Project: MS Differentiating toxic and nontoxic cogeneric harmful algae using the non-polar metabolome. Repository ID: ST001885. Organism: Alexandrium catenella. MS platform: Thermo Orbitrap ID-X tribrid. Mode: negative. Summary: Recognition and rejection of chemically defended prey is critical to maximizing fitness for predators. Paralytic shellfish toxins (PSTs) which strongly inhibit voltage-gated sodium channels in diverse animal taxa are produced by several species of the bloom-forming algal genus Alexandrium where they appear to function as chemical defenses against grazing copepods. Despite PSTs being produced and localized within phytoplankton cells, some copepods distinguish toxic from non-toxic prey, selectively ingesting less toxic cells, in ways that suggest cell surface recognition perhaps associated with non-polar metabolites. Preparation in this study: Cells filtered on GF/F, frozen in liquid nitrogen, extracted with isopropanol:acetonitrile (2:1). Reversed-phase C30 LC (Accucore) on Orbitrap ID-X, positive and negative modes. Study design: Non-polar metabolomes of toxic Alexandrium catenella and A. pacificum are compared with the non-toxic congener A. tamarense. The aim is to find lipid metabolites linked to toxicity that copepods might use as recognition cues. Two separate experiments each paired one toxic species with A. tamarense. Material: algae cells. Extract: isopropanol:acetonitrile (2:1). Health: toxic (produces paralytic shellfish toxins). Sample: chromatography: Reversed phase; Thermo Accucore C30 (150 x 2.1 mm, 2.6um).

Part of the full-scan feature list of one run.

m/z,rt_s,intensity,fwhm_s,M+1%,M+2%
467.284,330,1.0e5,6,-,-
1313.794,330,9.4e4,3,80,-
1086.782,330,8.7e4,3,-,-
479.091,330,8.1e4,29,-,-
1406.038,330,2.8e5,4,112,63
1027.566,330,1.9e5,4,77,-
1405.040,330,1.5e5,3,-,-
954.515,330,1.2e5,4,-,-
827.539,330,1.2e5,4,69,-
1009.699,330,1.0e5,6,-,-
315.007,330,8.7e4,19,-,-
345.104,331,1.9e5,23,-,-
881.575,331,1.7e5,4,57,-
1432.035,331,1.1e5,3,99,-
1019.501,331,8.6e4,4,72,-
495.443,331,8.2e4,6,-,-
299.099,331,3.9e5,24,-,-
248.961,332,3.8e5,15,-,-
294.950,332,1.2e5,4,-,-
595.542,332,9.1e4,4,-,-
593.082,332,1.1e5,13,-,-
809.579,332,9.1e4,6,63,-
601.029,332,8.9e4,42,-,-
212.911,333,1.9e5,8,-,-
200.859,333,1.3e5,8,-,-
647.051,333,9.8e4,21,-,-
247.000,333,9.8e4,16,-,-
771.563,333,3.7e5,6,45,-
376.985,333,7.8e4,14,-,-
291.008,334,1.7e5,40,-,-
384.935,334,8.1e4,7,-,-
1009.555,335,2.1e5,7,68,-
337.029,335,1.3e5,18,-,-
419.032,335,1.2e5,16,-,-
533.043,335,8.1e4,43,-,-
367.264,335,2.1e5,2,-,-
505.011,335,1.2e5,18,-,-
435.007,335,9.2e4,43,-,-
463.022,335,8.5e4,11,-,-
385.010,335,8.4e4,18,-,-
